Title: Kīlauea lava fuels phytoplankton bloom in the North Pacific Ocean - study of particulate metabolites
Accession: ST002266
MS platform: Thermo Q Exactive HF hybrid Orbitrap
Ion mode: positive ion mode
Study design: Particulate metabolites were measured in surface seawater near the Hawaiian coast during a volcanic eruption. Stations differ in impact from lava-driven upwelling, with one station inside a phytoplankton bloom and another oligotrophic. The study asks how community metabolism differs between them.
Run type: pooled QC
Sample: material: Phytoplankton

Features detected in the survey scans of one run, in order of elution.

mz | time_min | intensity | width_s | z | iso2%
103.532 | 12.96 | 3.4e4 | 40 | - | -
110.522 | 12.98 | 4.7e5 | 2 | - | -
102.092 | 12.98 | 1.1e5 | 4 | - | -
124.544 | 13.00 | 3.3e5 | 16 | - | -
110.522 | 13.01 | 4.9e5 | 8 | - | -
101.071 | 13.01 | 2.0e5 | 18 | - | -
90.009 | 13.01 | 3.7e4 | 2 | - | -
244.957 | 13.02 | 8.8e4 | 2 | - | -
125.045 | 13.03 | 4.6e4 | 21 | - | -
102.088 | 13.05 | 7.2e4 | 3 | - | -
145.073 | 13.05 | 6.8e4 | 3 | - | -
122.618 | 13.05 | 5.8e4 | 3 | - | -
214.253 | 13.05 | 4.2e4 | 4 | - | -
90.526 | 13.05 | 2.8e5 | 102 | - | -
98.512 | 13.08 | 2.8e5 | 11 | - | -
101.980 | 13.10 | 1.0e5 | 3 | - | -
144.890 | 13.10 | 9.3e4 | 3 | - | -
122.476 | 13.10 | 7.7e4 | 4 | - | -
213.925 | 13.10 | 5.5e4 | 4 | - | -
146.886 | 13.10 | 4.0e4 | 6 | - | -
109.959 | 13.10 | 3.7e4 | 5 | - | -
102.092 | 13.10 | 1.0e5 | 5 | - | -
391.284 | 13.11 | 3.6e5 | 4 | 1 | -
132.035 | 13.14 | 5.4e4 | 9 | - | -
214.943 | 13.14 | 3.8e5 | 379 | - | -
105.045 | 13.14 | 1.2e5 | 10 | - | -
125.045 | 13.15 | 4.0e4 | 2 | - | -
535.838 | 13.19 | 1.8e5 | 2 | 1 | -
303.884 | 13.19 | 1.3e5 | 2 | - | -
102.092 | 13.19 | 1.1e5 | 3 | - | -
244.957 | 13.19 | 9.3e4 | 2 | - | -
228.933 | 13.19 | 9.0e4 | 3 | - | -
246.954 | 13.19 | 5.7e4 | 2 | - | -
133.530 | 13.19 | 4.3e4 | 11 | - | -
285.984 | 13.19 | 3.7e4 | 3 | - | -
174.957 | 13.19 | 3.6e4 | 8 | - | -
185.965 | 13.19 | 3.3e4 | 3 | - | -
110.522 | 13.19 | 4.6e5 | 6 | - | -
130.533 | 13.19 | 3.4e5 | 13 | - | -
143.060 | 13.19 | 2.8e5 | 145 | - | -
101.071 | 13.19 | 2.0e5 | 9 | - | -
494.812 | 13.19 | 1.2e5 | 2 | - | -
170.469 | 13.20 | 3.9e4 | 3 | - | -
190.983 | 13.20 | 3.7e4 | 3 | - | -
132.035 | 13.21 | 4.8e4 | 2 | - | -
197.993 | 13.22 | 3.5e4 | 3 | - | -
105.045 | 13.22 | 1.3e5 | 3 | - | -
102.092 | 13.22 | 1.2e5 | 3 | - | -
143.562 | 13.22 | 5.0e4 | 36 | - | -
104.031 | 13.24 | 3.7e5 | 37 | - | -
216.940 | 13.24 | 2.6e5 | 372 | - | -
98.512 | 13.25 | 2.9e5 | 19 | - | -
125.045 | 13.27 | 5.1e4 | 38 | - | -
124.544 | 13.27 | 3.2e5 | 39 | - | -
144.532 | 13.27 | 3.3e4 | 13 | - | -
102.092 | 13.29 | 1.1e5 | 6 | - | -
110.522 | 13.31 | 4.5e5 | 7 | - | -
105.045 | 13.32 | 1.2e5 | 8 | - | -
392.830 | 13.33 | 3.7e4 | 19 | - | -
101.980 | 13.36 | 7.4e4 | 1 | - | -
132.035 | 13.37 | 3.3e4 | 1 | - | -
143.562 | 13.38 | 4.9e4 | 12 | - | -
145.075 | 13.39 | 4.3e4 | 4 | - | -
122.620 | 13.39 | 3.6e4 | 3 | - | -
132.035 | 13.40 | 4.7e4 | 2 | - | -
102.092 | 13.44 | 1.1e5 | 6 | - | -
105.045 | 13.45 | 1.2e5 | 7 | - | -
535.839 | 13.47 | 9.4e4 | 2 | - | -
303.884 | 13.47 | 5.9e4 | 2 | - | -
244.958 | 13.47 | 4.1e4 | 4 | - | -
102.092 | 13.48 | 1.1e5 | 4 | - | -
494.812 | 13.48 | 7.6e4 | 2 | - | -
130.533 | 13.49 | 3.4e5 | 12 | - | -
144.890 | 13.49 | 9.0e4 | 3 | - | -
101.980 | 13.49 | 8.6e4 | 3 | - | -
122.476 | 13.49 | 7.1e4 | 3 | - | -
214.987 | 13.49 | 6.5e4 | 72 | - | -
213.924 | 13.49 | 5.3e4 | 3 | - | -
419.316 | 13.49 | 4.9e4 | 8 | - | -
109.960 | 13.49 | 3.5e4 | 7 | - | -
145.073 | 13.50 | 8.2e4 | 13 | - | -
102.088 | 13.50 | 7.9e4 | 13 | - | -
122.618 | 13.50 | 6.4e4 | 2 | - | -
214.253 | 13.50 | 4.8e4 | 16 | - | -
147.073 | 13.50 | 3.7e4 | 16 | - | -
110.081 | 13.50 | 3.3e4 | 15 | - | -
94.066 | 13.53 | 1.8e5 | 29 | - | -
102.092 | 13.53 | 1.1e5 | 3 | - | -
132.035 | 13.53 | 5.7e4 | 9 | - | -
98.512 | 13.54 | 2.5e5 | 15 | - | -
95.546 | 13.55 | 3.8e4 | 19 | - | -
110.522 | 13.56 | 4.7e5 | 15 | - | -
146.519 | 13.56 | 4.0e4 | 12 | - | -
105.045 | 13.56 | 1.2e5 | 5 | - | -
184.933 | 13.57 | 3.1e4 | 25 | - | -
102.091 | 13.58 | 1.1e5 | 2 | - | -
144.890 | 13.59 | 1.0e5 | 1 | - | -
101.980 | 13.59 | 9.8e4 | 2 | - | -
122.476 | 13.59 | 7.5e4 | 3 | - | -
102.088 | 13.59 | 6.1e4 | 2 | - | -
146.886 | 13.59 | 4.7e4 | 3 | - | -
109.960 | 13.59 | 3.7e4 | 6 | - | -
147.073 | 13.59 | 3.2e4 | 6 | - | -
138.932 | 13.59 | 3.1e4 | 27 | - | -
145.076 | 13.60 | 3.8e4 | 6 | - | -
110.522 | 13.60 | 4.3e5 | 8 | - | -
132.035 | 13.61 | 4.2e4 | 5 | - | -
535.839 | 13.64 | 1.4e5 | 2 | - | -
494.812 | 13.64 | 1.3e5 | 2 | - | -
105.045 | 13.64 | 1.3e5 | 5 | - | -
303.884 | 13.64 | 6.2e4 | 3 | - | -
228.933 | 13.64 | 6.0e4 | 3 | - | -
132.035 | 13.64 | 5.6e4 | 5 | - | -
244.957 | 13.64 | 5.0e4 | 3 | - | -
170.469 | 13.64 | 4.4e4 | 2 | - | -
102.092 | 13.65 | 1.2e5 | 8 | - | -
122.618 | 13.65 | 4.3e4 | 4 | - | -
214.252 | 13.66 | 3.8e4 | 7 | - | -
105.045 | 13.67 | 1.2e5 | 3 | - | -
130.533 | 13.69 | 3.4e5 | 19 | - | -
144.532 | 13.72 | 3.1e4 | 15 | - | -
145.434 | 13.73 | 3.1e4 | 15 | - | -
143.562 | 13.74 | 4.5e4 | 22 | - | -
100.113 | 13.75 | 1.8e5 | 19 | - | -
110.522 | 13.76 | 3.9e5 | 6 | - | -
91.030 | 13.79 | 1.5e5 | 264 | - | -
477.294 | 13.81 | 1.0e5 | 3 | - | -
494.320 | 13.81 | 9.9e4 | 3 | 1 | -
105.045 | 13.83 | 1.2e5 | 3 | - | -
110.522 | 13.88 | 3.8e5 | 4 | - | -
130.533 | 13.90 | 3.1e5 | 33 | - | -
98.512 | 13.90 | 2.4e5 | 54 | - | -
531.408 | 13.90 | 1.1e5 | 3 | 1 | -
104.031 | 13.90 | 3.0e5 | 29 | - | -
102.092 | 13.90 | 1.2e5 | 12 | - | -
199.054 | 13.92 | 5.8e4 | 24 | - | -
100.113 | 13.93 | 2.1e5 | 19 | 1 | -
102.092 | 13.93 | 1.5e5 | 1 | - | -
187.126 | 13.93 | 8.4e4 | 14 | - | -
228.232 | 13.93 | 7.1e4 | 12 | - | -
159.030 | 13.93 | 6.3e4 | 15 | - | -
579.546 | 13.93 | 4.0e4 | 4 | - | -
119.069 | 13.93 | 4.1e5 | 187 | - | -
101.079 | 13.93 | 6.6e4 | 22 | - | -
209.077 | 13.93 | 6.0e4 | 5 | - | -
182.027 | 13.94 | 4.5e4 | 8 | - | -
167.549 | 13.95 | 3.8e4 | 5 | - | -
110.522 | 13.95 | 4.0e5 | 4 | - | -
102.092 | 13.95 | 1.3e5 | 5 | - | -
105.045 | 13.96 | 1.3e5 | 8 | - | -
145.076 | 13.96 | 4.9e4 | 2 | - | -
214.258 | 13.96 | 3.7e4 | 2 | - | -
124.544 | 13.97 | 2.8e5 | 10 | - | -
94.066 | 13.97 | 1.7e5 | 16 | - | -
132.035 | 13.97 | 4.8e4 | 21 | - | -
110.522 | 13.98 | 3.9e5 | 8 | - | -
233.872 | 13.98 | 1.9e5 | 271 | - | -
145.076 | 14.03 | 5.1e4 | 2 | - | -
144.890 | 14.03 | 9.3e4 | 3 | - | -
101.980 | 14.03 | 6.9e4 | 3 | - | -
213.925 | 14.04 | 7.2e4 | 6 | 3 | -
146.886 | 14.04 | 4.2e4 | 3 | - | -
109.023 | 14.05 | 3.1e5 | 61 | - | -
105.045 | 14.06 | 1.3e5 | 3 | - | -
509.504 | 14.06 | 7.7e4 | 3 | 1 | -
670.467 | 14.06 | 4.2e4 | 3 | - | -
124.044 | 14.06 | 3.5e4 | 17 | - | -
537.536 | 14.08 | 6.2e4 | 16 | - | -
145.073 | 14.09 | 6.3e4 | 3 | - | -
102.088 | 14.09 | 4.7e4 | 3 | - | -
122.618 | 14.09 | 3.7e4 | 4 | - | -
91.030 | 14.09 | 1.6e5 | 6 | - | -
214.254 | 14.09 | 4.3e4 | 2 | - | -
102.092 | 14.11 | 1.2e5 | 6 | - | -
132.035 | 14.11 | 3.4e4 | 2 | - | -
102.092 | 14.13 | 1.1e5 | 1 | - | -
124.544 | 14.14 | 2.5e5 | 68 | - | -
289.833 | 14.14 | 9.9e4 | 184 | - | -
132.035 | 14.14 | 4.2e4 | 9 | - | -
144.890 | 14.15 | 6.1e4 | 2 | - | -
213.924 | 14.15 | 3.8e4 | 2 | - | -
110.522 | 14.16 | 3.6e5 | 5 | - | -
105.045 | 14.16 | 1.3e5 | 10 | - | -
91.030 | 14.19 | 1.4e5 | 3 | - | -
110.522 | 14.21 | 3.2e5 | 3 | - | -
179.126 | 14.21 | 3.4e4 | 18 | - | -
102.092 | 14.22 | 1.3e5 | 6 | - | -
143.562 | 14.25 | 4.4e4 | 34 | - | -
102.092 | 14.27 | 1.1e5 | 3 | - | -
105.045 | 14.28 | 1.2e5 | 4 | - | -
536.166 | 14.29 | 2.6e5 | 3 | 1 | 30
111.522 | 14.29 | 4.4e4 | 22 | - | -
110.522 | 14.30 | 3.3e5 | 8 | - | -
102.092 | 14.30 | 1.2e5 | 2 | - | -
214.254 | 14.31 | 3.4e4 | 3 | - | -
213.924 | 14.34 | 4.4e4 | 8 | - | -
145.075 | 14.35 | 5.9e4 | 2 | - | -
132.035 | 14.35 | 4.4e4 | 9 | - | -
122.620 | 14.35 | 3.3e4 | 2 | - | -
109.524 | 14.36 | 3.7e4 | 28 | - | -
101.980 | 14.36 | 5.5e4 | 5 | - | -
112.018 | 14.37 | 1.7e5 | 71 | - | -
105.045 | 14.39 | 1.2e5 | 3 | - | -
102.092 | 14.40 | 1.2e5 | 6 | - | -
145.073 | 14.40 | 7.8e4 | 3 | - | -
102.088 | 14.40 | 5.1e4 | 6 | - | -
122.618 | 14.40 | 4.2e4 | 6 | - | -
214.253 | 14.40 | 4.2e4 | 3 | - | -
698.499 | 14.40 | 4.0e4 | 3 | - | -
147.073 | 14.40 | 3.4e4 | 6 | - | -
91.030 | 14.43 | 1.4e5 | 14 | - | -
144.890 | 14.43 | 9.5e4 | 8 | - | -
101.980 | 14.43 | 6.0e4 | 1 | - | -
122.476 | 14.43 | 5.1e4 | 7 | - | -
213.925 | 14.43 | 5.0e4 | 6 | - | -
146.887 | 14.43 | 4.2e4 | 7 | - | -
125.986 | 14.43 | 2.6e5 | 50 | - | -
110.522 | 14.44 | 3.2e5 | 29 | - | -
559.518 | 14.44 | 1.0e5 | 4 | 1 | -
102.092 | 14.44 | 1.3e5 | 1 | - | -
582.593 | 14.44 | 5.6e4 | 4 | 1 | -
92.037 | 14.44 | 4.4e5 | 312 | - | -
105.045 | 14.44 | 1.4e5 | 4 | - | -
547.400 | 14.46 | 4.5e4 | 3 | 1 | -
130.533 | 14.47 | 2.6e5 | 7 | - | -
142.004 | 14.48 | 3.8e4 | 20 | - | -
102.092 | 14.48 | 1.3e5 | 6 | - | -
565.567 | 14.48 | 5.7e4 | 15 | 1 | -
310.862 | 14.49 | 4.8e4 | 161 | - | -
305.806 | 14.49 | 3.3e4 | 22 | - | -
235.869 | 14.52 | 7.3e4 | 213 | - | -
144.892 | 14.54 | 4.1e4 | 2 | - | -
145.073 | 14.54 | 7.9e4 | 2 | - | -
214.254 | 14.54 | 5.8e4 | 2 | - | -
132.035 | 14.54 | 4.7e4 | 9 | - | -
147.073 | 14.54 | 3.6e4 | 5 | - | -
231.875 | 14.55 | 2.0e5 | 267 | - | -
130.533 | 14.56 | 2.6e5 | 26 | - | -
104.532 | 14.56 | 3.3e4 | 8 | - | -
105.045 | 14.61 | 1.3e5 | 5 | - | -
102.092 | 14.61 | 1.2e5 | 3 | - | -
293.827 | 14.61 | 6.5e4 | 165 | - | -
123.551 | 14.62 | 5.1e4 | 19 | - | -
95.050 | 14.63 | 5.5e4 | 10 | - | -
132.035 | 14.63 | 3.7e4 | 1 | - | -
113.017 | 14.63 | 3.5e4 | 16 | - | -
520.437 | 14.64 | 9.0e4 | 3 | 1 | -
515.413 | 14.65 | 3.3e4 | 2 | - | -
512.504 | 14.67 | 8.7e4 | 4 | 1 | -
105.045 | 14.68 | 1.2e5 | 3 | - | -
91.030 | 14.69 | 1.5e5 | 21 | - | -
145.075 | 14.69 | 3.9e4 | 2 | - | -
107.061 | 14.70 | 4.2e4 | 205 | - | -
122.476 | 14.70 | 3.3e4 | 2 | - | -
349.789 | 14.71 | 4.7e4 | 120 | - | -
105.045 | 14.73 | 1.2e5 | 2 | - | -
102.092 | 14.73 | 1.2e5 | 4 | - | -
132.035 | 14.74 | 3.8e4 | 9 | - | -
132.056 | 14.74 | 4.2e4 | 188 | - | -
111.522 | 14.74 | 4.0e4 | 36 | - | -
133.064 | 14.75 | 4.1e4 | 57 | - | -
610.185 | 14.75 | 8.8e4 | 3 | 1 | -
307.803 | 14.75 | 3.7e4 | 174 | - | -
351.786 | 14.76 | 4.1e4 | 14 | - | -
102.092 | 14.78 | 1.1e5 | 1 | - | -
587.549 | 14.79 | 9.0e4 | 4 | 1 | -
95.050 | 14.79 | 4.5e4 | 30 | - | -
610.625 | 14.80 | 4.0e4 | 5 | 1 | -
105.045 | 14.81 | 1.2e5 | 4 | - | -
291.830 | 14.81 | 1.2e5 | 219 | - | -
310.759 | 14.82 | 3.6e4 | 123 | - | -
91.030 | 14.83 | 1.5e5 | 7 | - | -
102.092 | 14.83 | 1.1e5 | 3 | - | -
110.522 | 14.85 | 2.5e5 | 5 | - | -
105.045 | 14.86 | 1.2e5 | 4 | - | -
101.980 | 14.87 | 3.3e4 | 15 | - | -
132.035 | 14.88 | 4.1e4 | 16 | - | -
144.890 | 14.90 | 6.9e4 | 5 | - | -
91.030 | 14.90 | 1.3e5 | 2 | - | -
685.436 | 14.90 | 4.5e4 | 3 | - | -
145.434 | 14.90 | 3.6e4 | 3 | - | -
144.532 | 14.90 | 3.5e4 | 3 | - | -
680.481 | 14.90 | 2.6e5 | 4 | 1 | 14
708.512 | 14.90 | 1.5e5 | 4 | 1 | 14
102.092 | 14.91 | 1.2e5 | 5 | - | -
123.551 | 14.91 | 3.9e4 | 4 | - | -
144.892 | 14.93 | 4.5e4 | 3 | - | -
102.092 | 14.93 | 1.2e5 | 2 | - | -
94.066 | 14.94 | 1.8e5 | 41 | - | -
105.045 | 14.95 | 1.2e5 | 5 | - | -
145.073 | 14.95 | 5.7e4 | 7 | - | -
146.886 | 14.95 | 3.5e4 | 18 | - | -
110.522 | 14.96 | 2.3e5 | 3 | - | -
144.890 | 14.96 | 7.7e4 | 4 | - | -
103.956 | 14.96 | 3.0e5 | 347 | - | -
104.031 | 14.96 | 1.8e5 | 39 | - | -
308.763 | 14.97 | 5.3e4 | 129 | - | -
409.745 | 14.97 | 3.5e4 | 82 | - | -
102.092 | 14.97 | 1.2e5 | 3 | - | -
105.045 | 14.98 | 1.3e5 | 3 | - | -
91.030 | 14.99 | 1.4e5 | 3 | - | -
123.551 | 14.99 | 4.1e4 | 9 | - | -
115.060 | 14.99 | 3.1e4 | 6 | - | -
130.533 | 15.00 | 2.1e5 | 74 | - | -
102.092 | 15.03 | 1.2e5 | 6 | - | -
214.253 | 15.04 | 3.5e4 | 13 | - | -
91.030 | 15.05 | 1.4e5 | 3 | - | -
94.066 | 15.06 | 1.8e5 | 11 | - | -
105.045 | 15.08 | 1.2e5 | 2 | - | -
407.748 | 15.08 | 4.5e4 | 88 | - | -
306.765 | 15.08 | 3.6e4 | 120 | - | -
125.045 | 15.08 | 3.5e4 | 17 | - | -
110.522 | 15.11 | 2.3e5 | 28 | - | -
193.063 | 15.12 | 3.2e4 | 23 | - | -
102.092 | 15.12 | 1.1e5 | 2 | - | -
308.865 | 15.12 | 3.6e4 | 22 | - | -
593.598 | 15.13 | 2.4e5 | 5 | 1 | 11
324.736 | 15.13 | 4.3e4 | 85 | - | -
347.792 | 15.13 | 3.1e4 | 84 | - | -
91.030 | 15.14 | 1.5e5 | 2 | - | -
94.547 | 15.16 | 1.5e5 | 335 | - | -
91.030 | 15.17 | 1.4e5 | 6 | - | -
123.551 | 15.17 | 3.8e4 | 12 | - | -
424.679 | 15.18 | 3.4e4 | 98 | - | -
132.035 | 15.19 | 4.1e4 | 15 | - | -
102.092 | 15.20 | 1.2e5 | 5 | - | -
105.045 | 15.22 | 1.2e5 | 4 | - | -
540.535 | 15.25 | 6.2e4 | 8 | - | -
93.041 | 15.25 | 3.6e4 | 232 | - | -
715.065 | 15.25 | 1.4e5 | 221 | - | -
105.045 | 15.25 | 1.2e5 | 2 | - | -
91.030 | 15.27 | 1.4e5 | 3 | - | -
91.030 | 15.31 | 1.3e5 | 3 | - | -
105.045 | 15.33 | 1.2e5 | 4 | - | -
123.551 | 15.33 | 3.6e4 | 20 | - | -
750.408 | 15.34 | 5.9e4 | 4 | 1 | 55
106.053 | 15.35 | 5.8e4 | 257 | - | -
91.030 | 15.36 | 1.4e5 | 5 | - | -
105.045 | 15.38 | 1.2e5 | 5 | - | -
248.170 | 15.39 | 4.4e4 | 235 | - | -
111.522 | 15.39 | 3.6e4 | 14 | - | -
144.890 | 15.40 | 6.0e4 | 2 | - | -
102.092 | 15.42 | 1.2e5 | 11 | - | -
91.030 | 15.44 | 1.3e5 | 2 | - | -
145.075 | 15.44 | 6.1e4 | 4 | - | -
144.892 | 15.44 | 4.5e4 | 3 | - | -
426.676 | 15.44 | 3.5e4 | 74 | - | -
145.073 | 15.45 | 7.4e4 | 4 | - | -
214.253 | 15.45 | 4.1e4 | 4 | - | -
147.073 | 15.45 | 3.2e4 | 6 | - | -
144.890 | 15.45 | 8.4e4 | 2 | - | -
213.926 | 15.45 | 4.5e4 | 3 | - | -
146.887 | 15.45 | 3.8e4 | 4 | - | -
110.522 | 15.45 | 1.8e5 | 2 | - | -
105.045 | 15.47 | 1.1e5 | 3 | - | -
91.030 | 15.50 | 1.5e5 | 4 | - | -
110.522 | 15.52 | 1.6e5 | 43 | - | -
144.892 | 15.52 | 4.2e4 | 2 | - | -
91.030 | 15.55 | 1.3e5 | 2 | - | -
91.030 | 15.59 | 1.3e5 | 3 | - | -
91.030 | 15.62 | 1.2e5 | 1 | - | -
91.030 | 15.63 | 1.3e5 | 5 | - | -
184.030 | 15.64 | 2.0e5 | 306 | 1 | -
95.044 | 15.64 | 3.8e5 | 293 | - | -
143.060 | 15.65 | 1.4e5 | 45 | - | -
94.546 | 15.67 | 2.7e5 | 343 | - | -
105.045 | 15.67 | 1.2e5 | 5 | - | -
132.035 | 15.68 | 3.2e4 | 33 | - | -
105.045 | 15.71 | 1.1e5 | 2 | - | -
91.030 | 15.74 | 1.2e5 | 3 | - | -
144.890 | 15.74 | 6.0e4 | 3 | - | -
95.546 | 15.75 | 4.0e4 | 78 | - | -
568.566 | 15.75 | 3.8e4 | 6 | - | -
102.092 | 15.77 | 1.3e5 | 27 | - | -
115.059 | 15.78 | 5.0e4 | 13 | - | -
183.033 | 15.80 | 5.3e4 | 176 | - | -
213.924 | 15.80 | 3.1e4 | 4 | - | -
145.073 | 15.87 | 5.3e4 | 4 | - | -
91.030 | 15.87 | 1.3e5 | 10 | - | -
105.045 | 15.90 | 1.1e5 | 2 | - | -
144.890 | 15.90 | 7.5e4 | 5 | - | -
146.887 | 15.90 | 3.2e4 | 7 | - | -
145.076 | 15.91 | 3.2e4 | 6 | - | -
91.030 | 15.92 | 1.3e5 | 3 | - | -
164.920 | 15.92 | 9.2e4 | 170 | - | -
716.026 | 15.93 | 1.1e5 | 219 | - | -
213.925 | 15.97 | 4.7e4 | 6 | - | -
214.252 | 15.97 | 3.1e4 | 10 | - | -
142.939 | 15.98 | 3.7e4 | 203 | - | -
231.143 | 15.98 | 3.2e4 | 203 | - | -
352.741 | 15.98 | 3.6e4 | 147 | - | -
105.045 | 15.99 | 1.1e5 | 3 | - | -
91.030 | 16.00 | 1.2e5 | 1 | - | -
105.045 | 16.04 | 1.2e5 | 4 | - | -
338.050 | 16.05 | 5.6e4 | 179 | - | -
354.932 | 16.06 | 6.6e4 | 383 | - | -
123.046 | 16.08 | 5.6e4 | 16 | - | -
350.744 | 16.11 | 4.1e4 | 143 | - | -
91.030 | 16.14 | 1.1e5 | 2 | - | -
713.068 | 16.16 | 1.8e5 | 221 | - | -
